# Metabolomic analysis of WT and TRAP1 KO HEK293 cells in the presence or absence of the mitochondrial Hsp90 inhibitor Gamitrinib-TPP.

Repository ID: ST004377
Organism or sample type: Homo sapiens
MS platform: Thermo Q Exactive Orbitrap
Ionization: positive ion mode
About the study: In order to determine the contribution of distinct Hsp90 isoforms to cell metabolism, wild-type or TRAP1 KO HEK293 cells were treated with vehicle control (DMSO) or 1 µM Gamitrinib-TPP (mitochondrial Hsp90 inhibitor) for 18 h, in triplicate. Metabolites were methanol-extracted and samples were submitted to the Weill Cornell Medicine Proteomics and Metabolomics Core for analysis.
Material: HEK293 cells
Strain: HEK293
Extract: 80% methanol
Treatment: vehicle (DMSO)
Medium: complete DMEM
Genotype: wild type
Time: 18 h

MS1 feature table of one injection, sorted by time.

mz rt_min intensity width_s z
116.034 11.88 1.0e5 16 -
768.122 11.88 6.1e4 15 -
489.115 11.88 4.3e4 10 -
383.057 11.88 3.6e4 11 -
167.082 11.88 3.5e4 230 -
207.088 11.88 3.4e4 42 -
151.087 11.88 3.2e4 37 -
135.042 11.88 2.6e4 11 -
274.274 11.88 2.0e4 6 -
157.061 11.90 8.6e4 15 -
333.028 11.90 7.0e4 10 -
193.982 11.90 6.4e4 13 -
472.082 11.90 4.6e4 15 -
172.170 11.90 4.5e4 432 -
184.058 11.90 3.1e4 14 -
315.080 11.90 2.9e4 12 -
323.181 11.90 2.9e4 12 -
127.061 11.90 2.8e4 38 -
306.076 11.90 2.7e4 22 -
156.083 11.90 2.3e4 16 -
164.128 11.92 3.4e4 41 -
219.035 11.92 2.6e4 11 -
186.185 11.92 1.9e4 40 -
127.112 11.92 1.9e4 10 -
394.104 11.94 1.2e5 18 -
326.096 11.94 1.1e5 12 -
318.048 11.94 6.8e4 15 -
158.081 11.94 5.6e4 42 -
150.091 11.94 4.6e4 436 -
438.125 11.94 4.3e4 10 -
114.055 11.94 4.2e4 47 -
133.105 11.94 4.2e4 106 -
299.085 11.94 4.1e4 12 -
261.156 11.94 4.0e4 17 -
215.018 11.94 3.7e4 9 -
212.022 11.94 3.5e4 10 -
480.101 11.94 3.1e4 11 -
326.014 11.94 2.5e4 22 -
450.100 11.94 2.4e4 10 -
102.066 11.94 2.3e4 37 -
363.999 11.94 2.3e4 12 -
112.087 11.94 2.2e4 34 -
342.070 11.94 1.9e4 7 -
134.081 11.94 1.8e4 15 -
122.060 11.94 1.8e4 10 -
233.077 11.96 2.0e5 12 -
190.107 11.96 9.3e4 71 -
271.033 11.96 8.2e4 10 -
260.074 11.96 6.7e4 21 -
291.155 11.96 6.6e4 17 -
199.990 11.96 5.4e4 15 -
142.086 11.96 3.8e4 44 -
393.108 11.96 3.7e4 15 -
188.176 11.96 3.4e4 54 -
385.004 11.96 3.3e4 14 -
126.066 11.96 3.0e4 46 -
347.121 11.96 2.7e4 14 -
328.125 11.96 2.4e4 10 -
266.173 11.96 2.0e4 19 -
164.143 11.96 1.9e4 23 -
136.022 11.96 1.8e4 30 -
307.026 11.96 1.8e4 11 -
249.108 11.98 1.7e5 12 -
331.147 11.98 1.4e5 16 1
275.052 11.98 9.7e4 12 -
391.102 11.98 6.9e4 12 1
177.062 11.98 5.4e4 12 -
336.077 11.98 4.4e4 11 -
79.990 11.98 4.3e4 22 -
468.135 11.98 2.6e4 10 -
172.152 11.98 2.5e4 32 -
133.097 11.98 2.2e4 23 -
124.024 11.98 2.2e4 25 -
159.076 11.98 2.2e4 21 -
193.144 11.98 1.9e4 21 -
153.066 11.98 1.8e4 23 -
394.301 11.98 1.8e4 20 -
228.027 12.00 2.5e5 12 1
190.071 12.00 1.8e5 14 -
263.087 12.00 1.7e5 12 1
395.119 12.00 1.2e5 11 1
383.116 12.00 1.1e5 14 -
219.027 12.00 6.4e4 15 -
271.090 12.00 6.0e4 9 -
245.082 12.00 5.5e4 14 -
147.113 12.00 4.8e4 24 -
301.043 12.00 4.4e4 10 -
413.083 12.00 4.0e4 11 -
185.032 12.00 3.9e4 16 -
390.105 12.00 3.4e4 9 -
209.069 12.00 3.2e4 15 -
348.069 12.00 2.9e4 15 -
297.035 12.00 2.9e4 12 -
527.158 12.00 2.2e4 14 -
228.232 12.00 2.2e4 16 -
154.123 12.00 1.8e4 36 -
264.063 12.00 1.7e4 9 -
250.051 12.02 2.0e5 23 -
219.097 12.02 1.9e5 14 -
292.102 12.02 1.3e5 14 -
